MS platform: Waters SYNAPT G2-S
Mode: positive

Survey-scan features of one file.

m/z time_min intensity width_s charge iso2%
177.112 2.28 3.6e3 36 - -
523.235 2.28 3.4e3 17 - -
183.102 2.28 3.3e3 62 - -
311.147 2.28 3.1e3 41 - -
359.132 2.28 3.1e3 50 - -
429.209 2.28 2.9e3 17 - -
243.086 2.28 2.9e3 41 - -
343.138 2.28 2.8e3 26 - -
441.173 2.28 2.8e3 41 - -
283.174 2.28 2.8e3 33 - -
205.122 2.28 2.5e3 34 - -
331.138 2.28 2.5e3 62 - -
235.059 2.28 2.5e3 36 - -
137.097 2.28 2.1e3 75 - -
264.123 2.28 1.7e3 53 - -
173.096 2.28 1.1e3 50 - -
451.214 2.34 5.8e3 22 - -
516.300 2.34 5.8e3 12 - -
167.071 2.34 5.8e3 53 - -
423.162 2.34 5.7e3 24 - -
105.070 2.34 4.8e3 55 - -
181.086 2.34 4.6e3 67 - -
209.080 2.34 4.5e3 66 - -
163.076 2.34 4.5e3 33 - -
193.086 2.34 4.5e3 46 - -
253.105 2.34 3.4e3 29 - -
251.089 2.34 3.1e3 26 - -
467.188 2.34 2.1e3 29 - -
245.137 2.34 2.1e3 24 - -
189.128 2.34 2.0e3 53 - -
353.084 2.42 3.5e3 58 - -
271.077 2.42 2.8e3 26 - -
206.081 2.42 2.2e3 63 - -
353.157 2.42 1.9e3 26 - -
267.121 2.48 6.5e3 29 - -
397.110 2.48 5.2e3 24 - -
319.127 2.48 4.4e3 24 - -
567.261 2.48 4.3e3 17 - -
185.116 2.48 4.1e3 53 - -
355.196 2.48 3.9e3 34 - -
